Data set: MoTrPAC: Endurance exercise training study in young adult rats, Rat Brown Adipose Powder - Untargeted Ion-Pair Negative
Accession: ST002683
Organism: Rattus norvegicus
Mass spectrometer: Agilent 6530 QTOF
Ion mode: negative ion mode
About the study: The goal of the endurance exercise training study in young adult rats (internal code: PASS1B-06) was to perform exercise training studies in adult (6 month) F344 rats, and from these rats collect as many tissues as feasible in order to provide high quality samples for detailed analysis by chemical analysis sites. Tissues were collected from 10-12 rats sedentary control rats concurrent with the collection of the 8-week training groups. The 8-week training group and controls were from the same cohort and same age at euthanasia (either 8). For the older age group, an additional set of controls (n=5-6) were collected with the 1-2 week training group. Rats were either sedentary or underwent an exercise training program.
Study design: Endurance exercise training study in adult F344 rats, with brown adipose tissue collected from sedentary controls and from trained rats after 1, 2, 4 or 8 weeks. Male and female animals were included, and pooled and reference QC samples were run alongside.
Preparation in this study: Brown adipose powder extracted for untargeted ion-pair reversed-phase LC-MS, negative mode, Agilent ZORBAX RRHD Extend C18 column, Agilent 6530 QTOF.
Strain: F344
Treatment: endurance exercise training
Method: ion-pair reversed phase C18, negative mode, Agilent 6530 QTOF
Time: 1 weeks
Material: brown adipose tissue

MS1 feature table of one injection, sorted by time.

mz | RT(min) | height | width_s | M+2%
614.022 | 13.67 | 2.4e3 | 22 | -
700.036 | 13.67 | 2.3e3 | 15 | -
784.056 | 13.67 | 2.2e3 | 36 | -
1081.719 | 13.69 | 8.0e3 | 43 | -
362.158 | 13.69 | 7.3e3 | 4 | -
359.185 | 13.69 | 4.9e3 | 4 | -
661.022 | 13.69 | 3.9e3 | 17 | -
1122.999 | 13.69 | 3.8e3 | 16 | -
591.013 | 13.69 | 3.2e3 | 11 | -
869.060 | 13.69 | 3.1e3 | 55 | -
702.036 | 13.69 | 2.4e3 | 17 | -
808.055 | 13.69 | 2.3e3 | 29 | -
786.052 | 13.69 | 2.3e3 | 37 | -
598.024 | 13.69 | 2.2e3 | 5 | -
772.050 | 13.71 | 2.6e3 | 38 | -
630.035 | 13.71 | 2.4e3 | 6 | -
760.051 | 13.71 | 2.4e3 | 19 | -
652.028 | 13.71 | 2.2e3 | 17 | -
782.058 | 13.71 | 2.1e3 | 12 | -
698.038 | 13.71 | 2.0e3 | 20 | -
734.047 | 13.72 | 3.0e3 | 30 | -
579.012 | 13.72 | 2.6e3 | 15 | -
834.060 | 13.72 | 2.2e3 | 17 | -
391.289 | 13.72 | 2.1e3 | 32 | -
824.058 | 13.72 | 2.0e3 | 21 | -
691.027 | 13.74 | 3.1e3 | 11 | -
746.039 | 13.74 | 3.1e3 | 18 | -
500.251 | 13.74 | 2.3e3 | 4 | -
818.056 | 13.74 | 2.2e3 | 28 | -
828.053 | 13.74 | 2.0e3 | 7 | -
537.343 | 13.76 | 9.8e3 | 5 | -
743.029 | 13.76 | 3.1e3 | 6 | -
601.014 | 13.76 | 2.5e3 | 13 | -
539.009 | 13.76 | 2.3e3 | 14 | -
537.010 | 13.76 | 2.2e3 | 9 | -
621.361 | 13.77 | 4.0e3 | 4 | -
63.993 | 13.77 | 3.3e3 | 8 | -
712.412 | 13.77 | 3.0e3 | 7 | -
744.045 | 13.77 | 3.0e3 | 23 | -
445.301 | 13.77 | 2.7e3 | 6 | -
760.038 | 13.77 | 2.5e3 | 17 | -
838.543 | 13.79 | 8.8e3 | 5 | -
141.017 | 13.79 | 4.9e3 | 9 | -
868.064 | 13.79 | 4.8e3 | 53 | -
515.314 | 13.79 | 4.8e3 | 4 | -
796.496 | 13.79 | 4.3e3 | 5 | -
525.342 | 13.79 | 4.3e3 | 5 | -
782.481 | 13.79 | 4.2e3 | 5 | -
607.013 | 13.79 | 2.6e3 | 12 | -
728.039 | 13.79 | 2.5e3 | 14 | -
758.042 | 13.79 | 2.4e3 | 15 | -
62.988 | 13.79 | 2.3e3 | 29 | -
472.251 | 13.79 | 2.2e3 | 18 | -
706.035 | 13.79 | 2.1e3 | 15 | -
800.056 | 13.79 | 2.1e3 | 19 | -
323.186 | 13.81 | 4.3e3 | 5 | -
593.008 | 13.81 | 2.6e3 | 8 | -
557.005 | 13.81 | 2.1e3 | 8 | -
964.267 | 13.82 | 5.8e3 | 6 | -
721.046 | 13.82 | 2.6e3 | 8 | -
918.226 | 13.82 | 2.5e3 | 11 | -
677.023 | 13.82 | 2.4e3 | 9 | -
832.057 | 13.82 | 2.0e3 | 12 | -
742.044 | 13.84 | 2.4e3 | 10 | -
591.007 | 13.84 | 2.2e3 | 13 | -
726.043 | 13.84 | 2.0e3 | 10 | -
327.162 | 13.84 | 2.0e3 | 4 | -
988.268 | 13.86 | 7.0e3 | 6 | -
496.305 | 13.86 | 6.3e3 | 7 | -
1010.248 | 13.86 | 2.6e3 | 5 | -
729.029 | 13.86 | 2.5e3 | 12 | -
635.009 | 13.86 | 2.1e3 | 12 | -
689.027 | 13.87 | 2.9e3 | 6 | -
551.326 | 13.87 | 2.6e3 | 4 | -
850.060 | 13.87 | 2.1e3 | 23 | -
287.122 | 13.89 | 1.0e4 | 5 | -
953.043 | 13.89 | 4.0e3 | 61 | -
514.360 | 13.89 | 3.1e3 | 4 | -
514.239 | 13.89 | 2.7e3 | 5 | -
684.192 | 13.89 | 2.3e3 | 4 | -
1053.050 | 13.89 | 2.1e3 | 8 | -
739.032 | 13.89 | 2.0e3 | 7 | -
722.048 | 13.89 | 2.0e3 | 5 | -
1081.717 | 13.91 | 7.4e3 | 13 | -
492.257 | 13.91 | 7.0e3 | 6 | -
475.284 | 13.91 | 2.9e3 | 4 | -
1109.063 | 13.91 | 2.2e3 | 10 | -
939.123 | 13.91 | 2.1e3 | 4 | -
1185.061 | 13.91 | 2.0e3 | 4 | -
426.261 | 13.92 | 3.4e3 | 5 | -
1087.058 | 13.92 | 2.2e3 | 10 | -
743.030 | 13.92 | 2.0e3 | 4 | -
740.040 | 13.92 | 2.0e3 | 10 | -
1139.064 | 13.92 | 2.0e3 | 9 | -
472.259 | 13.94 | 2.9e3 | 13 | -
1149.060 | 13.94 | 2.4e3 | 10 | -
1135.057 | 13.94 | 2.2e3 | 14 | -
830.147 | 13.96 | 3.1e3 | 6 | -
660.192 | 13.96 | 2.9e3 | 6 | -
1170.061 | 13.96 | 2.2e3 | 11 | -
1163.058 | 13.96 | 2.2e3 | 13 | -
1147.058 | 13.96 | 2.1e3 | 13 | -
1077.045 | 13.96 | 2.1e3 | 12 | -
1000.090 | 13.96 | 2.0e3 | 6 | -
911.763 | 13.97 | 9.7e3 | 14 | -
280.159 | 13.97 | 3.8e3 | 52 | -
498.291 | 13.97 | 3.4e3 | 7 | -
1085.064 | 13.97 | 3.1e3 | 8 | -
484.276 | 13.97 | 2.8e3 | 14 | -
1031.049 | 13.97 | 2.5e3 | 12 | -
1137.055 | 13.97 | 2.3e3 | 12 | -
1045.054 | 13.97 | 2.2e3 | 13 | -
1055.053 | 13.97 | 2.2e3 | 11 | -
1143.056 | 13.97 | 2.2e3 | 15 | -
989.043 | 13.97 | 2.0e3 | 8 | -
1175.060 | 13.97 | 2.0e3 | 12 | -
983.965 | 14.01 | 6.2e3 | 13 | -
1169.021 | 14.01 | 3.2e3 | 5 | -
1177.065 | 14.02 | 2.6e3 | 14 | -
1069.041 | 14.02 | 2.4e3 | 10 | -
231.934 | 14.04 | 5.9e3 | 5 | -
953.008 | 14.04 | 4.5e3 | 5 | -
1147.014 | 14.04 | 2.8e3 | 6 | -
1049.010 | 14.04 | 2.5e3 | 5 | -
1081.679 | 14.06 | 8.0e3 | 5 | -
1039.002 | 14.06 | 3.1e3 | 5 | -
1129.011 | 14.06 | 2.9e3 | 11 | -
467.267 | 14.06 | 2.8e3 | 21 | -
1063.015 | 14.06 | 2.7e3 | 5 | -
1079.013 | 14.06 | 2.7e3 | 5 | -
280.148 | 14.06 | 2.6e3 | 5 | -
468.263 | 14.06 | 2.4e3 | 27 | -
1015.006 | 14.06 | 2.1e3 | 6 | -
1122.972 | 14.07 | 4.3e3 | 22 | -
1149.019 | 14.07 | 3.6e3 | 11 | -
1023.005 | 14.07 | 2.5e3 | 11 | -
1017.008 | 14.07 | 2.4e3 | 11 | -
938.993 | 14.07 | 2.1e3 | 7 | -
126.983 | 14.09 | 2.1e3 | 32 | -
1166.642 | 14.11 | 7.1e3 | 17 | -
132.919 | 14.11 | 4.3e3 | 52 | -
1088.997 | 14.11 | 3.4e3 | 12 | -
1191.003 | 14.11 | 3.1e3 | 37 | -
1028.996 | 14.11 | 2.9e3 | 31 | -
990.235 | 14.11 | 2.9e3 | 8 | -
1151.001 | 14.12 | 3.6e3 | 24 | -
1100.996 | 14.12 | 3.5e3 | 24 | -
1160.998 | 14.12 | 3.1e3 | 30 | -
1078.997 | 14.12 | 3.0e3 | 26 | -
1102.994 | 14.12 | 3.0e3 | 28 | -
1184.995 | 14.12 | 3.0e3 | 22 | -
1080.991 | 14.12 | 3.0e3 | 31 | -
1097.001 | 14.12 | 2.9e3 | 12 | -
115.917 | 14.12 | 2.9e3 | 59 | -
472.239 | 14.12 | 2.7e3 | 21 | -
988.990 | 14.12 | 2.5e3 | 36 | -
1074.017 | 14.12 | 2.5e3 | 11 | -
918.986 | 14.12 | 2.2e3 | 31 | -
999.008 | 14.12 | 2.2e3 | 11 | -
958.991 | 14.12 | 2.1e3 | 26 | -
391.276 | 14.12 | 2.0e3 | 10 | -
1081.669 | 14.14 | 9.3e3 | 17 | -
316.907 | 14.14 | 6.9e3 | 31 | -
263.119 | 14.14 | 4.9e3 | 10 | -
1148.998 | 14.14 | 3.6e3 | 26 | -
1068.987 | 14.14 | 3.5e3 | 9 | -
1179.000 | 14.14 | 3.4e3 | 29 | -
1187.000 | 14.14 | 3.3e3 | 26 | -
1183.001 | 14.14 | 3.3e3 | 34 | -
1144.999 | 14.14 | 3.3e3 | 30 | -
1193.001 | 14.14 | 3.2e3 | 24 | -
467.262 | 14.14 | 3.1e3 | 9 | -
1174.998 | 14.14 | 3.0e3 | 23 | -
1084.990 | 14.14 | 2.9e3 | 22 | -
1169.002 | 14.14 | 2.8e3 | 28 | -
1077.000 | 14.14 | 2.8e3 | 21 | -
990.993 | 14.14 | 2.6e3 | 25 | -
984.973 | 14.14 | 2.4e3 | 10 | -
1002.993 | 14.14 | 2.4e3 | 31 | 104
825.983 | 14.14 | 2.1e3 | 22 | -
1071.000 | 14.16 | 3.3e3 | 36 | -
1177.004 | 14.16 | 3.3e3 | 37 | -
1163.004 | 14.16 | 3.3e3 | 36 | -
1036.994 | 14.16 | 3.1e3 | 22 | -
1054.996 | 14.16 | 3.0e3 | 28 | -
1058.993 | 14.16 | 3.0e3 | 26 | -
1060.995 | 14.16 | 3.0e3 | 28 | -
1197.014 | 14.16 | 2.9e3 | 12 | -
1064.027 | 14.16 | 2.9e3 | 11 | -
1026.019 | 14.16 | 2.8e3 | 13 | -
1057.007 | 14.16 | 2.6e3 | 11 | -
143.986 | 14.16 | 2.3e3 | 43 | -
946.993 | 14.16 | 2.3e3 | 23 | -
1108.024 | 14.16 | 2.1e3 | 11 | -
825.994 | 14.16 | 2.0e3 | 11 | -
936.990 | 14.16 | 2.0e3 | 29 | -
1120.026 | 14.16 | 2.0e3 | 11 | -
1141.012 | 14.17 | 3.7e3 | 14 | -
1018.992 | 14.17 | 3.2e3 | 24 | -
1075.003 | 14.17 | 2.8e3 | 25 | -
